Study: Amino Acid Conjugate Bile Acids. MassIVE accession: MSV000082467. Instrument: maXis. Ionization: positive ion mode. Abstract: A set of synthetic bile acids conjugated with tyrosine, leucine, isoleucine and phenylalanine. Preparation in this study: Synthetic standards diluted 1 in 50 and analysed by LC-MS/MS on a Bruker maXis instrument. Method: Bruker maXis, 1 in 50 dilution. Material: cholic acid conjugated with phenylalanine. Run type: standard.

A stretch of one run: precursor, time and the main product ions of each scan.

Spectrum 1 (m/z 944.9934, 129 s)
MAJOR (>50%): 944.9929
MODERATE (15-50%): 498.1359

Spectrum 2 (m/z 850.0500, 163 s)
MAJOR (>50%): 808.0017
MODERATE (15-50%): 808.9969
MINOR (<15%): 641.5029 / 675.9949 / 712.0830 / 810.0016 / 850.0508

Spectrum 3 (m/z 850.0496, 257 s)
MAJOR (>50%): 808.0004
MINOR (<15%): 199.0689 / 235.0032 / 286.1678 / 345.1459 / 528.2509 / 628.8754 / 675.9791 / 689.8544 / 760.3940 / 808.9878 / 850.0510

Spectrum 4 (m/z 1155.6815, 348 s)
MAJOR (>50%): 600.3268
MODERATE (15-50%): 601.3315 / 1155.6775
MINOR (<15%): 120.0786 / 171.1025 / 237.1349 / 556.3769 / 565.3173 / 578.3333 / 595.3148 / 596.3127 / 598.3251 / 601.2808 / 602.3257 / 610.2720 / 955.8459 / 1151.3556 / 1151.6842

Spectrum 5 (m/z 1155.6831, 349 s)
MAJOR (>50%): 600.3311
MODERATE (15-50%): 601.3245 / 1155.6687
MINOR (<15%): 152.0703 / 423.2985 / 602.3318 / 612.3301 / 658.2659 / 720.2098 / 1060.9023 / 1100.5865 / 1109.6564 / 1126.5863 / 1151.6252

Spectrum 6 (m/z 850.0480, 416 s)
MAJOR (>50%): 808.0027
MODERATE (15-50%): 808.9947
MINOR (<15%): 102.0527 / 199.1121 / 251.1218 / 297.1326 / 299.1070 / 309.1545 / 343.1580 / 359.2119 / 380.0751 / 383.1672 / 419.2080 / 451.2363 / 529.2945 / 551.3531 / 850.0527

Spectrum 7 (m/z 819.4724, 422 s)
MAJOR (>50%): 421.2287
MINOR (<15%): 113.0609 / 122.1059 / 197.0801 / 255.1236 / 258.9880 / 261.0138 / 283.0557 / 285.9547 / 295.1601 / 296.1889 / 299.1652 / 321.1433 / 323.1593 / 400.0107 / 422.2395 / 565.2849 / 685.1018 / 716.2712

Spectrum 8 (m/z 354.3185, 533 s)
MAJOR (>50%): 184.0740
MODERATE (15-50%): 125.0005 / 264.2732
MINOR (<15%): 83.0709 / 86.0957 / 98.9906 / 185.0772 / 186.0782 / 265.2672 / 295.1832 / 321.1252 / 336.2676

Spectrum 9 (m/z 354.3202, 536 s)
MAJOR (>50%): 184.0752 / 264.2682
MODERATE (15-50%): 124.9981
MINOR (<15%): 82.0654 / 91.0572 / 98.9845 / 108.0882 / 123.1192 / 149.0620 / 204.0587 / 256.2667 / 265.2648

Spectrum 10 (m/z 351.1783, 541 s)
MAJOR (>50%): 184.0758
MODERATE (15-50%): 125.0005 / 264.2684
MINOR (<15%): 82.0692 / 86.0917 / 96.0822 / 98.9846 / 107.0802 / 124.0929 / 166.0666 / 167.0738 / 265.2710

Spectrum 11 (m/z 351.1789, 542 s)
MAJOR (>50%): 184.0743
MODERATE (15-50%): 82.0663 / 124.9995 / 264.2727
MINOR (<15%): 95.0885 / 104.1050 / 136.0624 / 185.0799 / 265.2738 / 293.2087 / 349.2136

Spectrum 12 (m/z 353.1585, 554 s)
MAJOR (>50%): 184.0738
MODERATE (15-50%): 125.0006 / 264.2684
MINOR (<15%): 75.0264 / 82.0667 / 86.0969 / 87.0986 / 91.0564 / 95.0797 / 96.0837 / 98.9839 / 104.1066 / 107.0857 / 109.0984 / 111.0627 / 117.0722 / 121.0634 / 123.0412 / 123.0811 / 123.1181 / 131.0889 / 137.0977 / 147.0833 / 155.1261 / 163.0752 / 185.0774 / 186.0817 / 211.0924 / 223.0950 / 230.1405 / 235.1290 / 256.2639 / 265.2730 / 295.1232 / 351.1799 / 351.2136

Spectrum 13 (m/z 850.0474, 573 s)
MAJOR (>50%): 807.9973
MODERATE (15-50%): 809.0012
MINOR (<15%): 153.0536 / 155.0918 / 179.0770 / 184.0764 / 215.1840 / 224.1116 / 241.0747 / 279.1534 / 286.0683 / 307.1522 / 328.2371 / 351.2532 / 358.9594 / 415.1603 / 491.1501 / 517.2599 / 614.4396 / 810.0451 / 848.4751 / 850.0497

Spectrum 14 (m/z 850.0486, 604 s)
MAJOR (>50%): 807.9966
MODERATE (15-50%): 809.0087
MINOR (<15%): 117.0928 / 123.0412 / 133.0945 / 140.0753 / 205.0916 / 309.1259 / 314.2426 / 323.1393 / 337.2357 / 385.2723 / 439.2272 / 441.2461 / 509.2348 / 810.0040 / 850.0483

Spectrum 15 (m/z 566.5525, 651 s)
MAJOR (>50%): 264.2684
MODERATE (15-50%): 265.2714 / 282.2766 / 310.3089
MINOR (<15%): 82.0661 / 113.0591 / 123.1200 / 137.0521 / 179.1071 / 183.0921 / 195.0996 / 199.1082 / 209.0754 / 231.1046 / 237.1478 / 252.2721 / 253.2784 / 271.9583 / 273.1433 / 281.2953 / 283.2884 / 292.3062 / 299.3089 / 303.2280 / 309.3239 / 311.3163 / 313.2043 / 323.1548 / 325.1629 / 327.3378 / 335.2458 / 407.3408 / 481.2169 / 530.5334 / 550.3403 / 564.6146

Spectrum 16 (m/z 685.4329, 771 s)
MAJOR (>50%): 685.4391
MINOR (<15%): 123.0436 / 135.0337 / 137.0578 / 139.0724 / 177.0878 / 178.1072 / 179.0675 / 191.0322 / 193.0890 / 195.1038 / 197.0765 / 211.0907 / 211.1283 / 221.1199 / 233.0740 / 285.0114 / 291.0872 / 297.9997 / 313.1727 / 329.1543 / 369.2045 / 385.1930 / 395.1767 / 417.0574 / 440.4952 / 469.2491 / 481.2651

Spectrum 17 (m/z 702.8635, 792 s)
MAJOR (>50%): 184.0742 / 226.9502
MODERATE (15-50%): 430.9156
MINOR (<15%): 125.0016 / 158.9597 / 181.0784 / 195.0021 / 203.0308 / 216.9246 / 232.8933 / 242.1119 / 300.9408 / 338.9317 / 362.9279 / 483.0906

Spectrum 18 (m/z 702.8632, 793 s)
MAJOR (>50%): 184.0740 / 226.9534
MODERATE (15-50%): 362.9273 / 430.9143
MINOR (<15%): 158.9648 / 184.1672 / 185.0791 / 294.9393 / 363.9192 / 406.8545 / 410.8712 / 412.7921 / 490.0606 / 498.9034 / 566.8879 / 642.3417 / 700.4757

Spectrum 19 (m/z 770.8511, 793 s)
MAJOR (>50%): 226.9518
MODERATE (15-50%): 362.9290 / 430.9166
MINOR (<15%): 90.9805 / 135.1139 / 158.9651 / 227.9564 / 241.0176 / 251.1251 / 267.1645 / 294.8817 / 294.9395 / 305.0879 / 431.9171 / 490.8982 / 498.9098 / 702.8627

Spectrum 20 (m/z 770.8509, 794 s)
MAJOR (>50%): 226.9525
MODERATE (15-50%): 294.9414 / 362.9313 / 430.9136
MINOR (<15%): 90.9792 / 140.0692 / 158.9648 / 164.0110 / 242.9322 / 292.9155 / 311.9325 / 343.1440 / 360.9212 / 363.9295 / 431.9012 / 432.9178 / 498.8962 / 566.8011 / 566.8872 / 634.8845 / 702.8610

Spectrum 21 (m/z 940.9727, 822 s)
MAJOR (>50%): 530.7723 / 771.6605 / 922.0013

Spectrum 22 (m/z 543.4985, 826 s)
MAJOR (>50%): 480.4838
MODERATE (15-50%): 424.4769
MINOR (<15%): 149.0239 / 150.9644 / 186.9924 / 200.1243 / 211.0648 / 321.9353 / 331.9010 / 368.9706 / 370.4572 / 386.9717 / 389.8687 / 426.4642 / 429.3380 / 442.9646 / 443.1086 / 451.4794 / 480.9863 / 482.4879 / 483.0369 / 489.4783 / 498.4838 / 499.0063 / 504.4257 / 507.4958 / 513.9197 / 526.6554
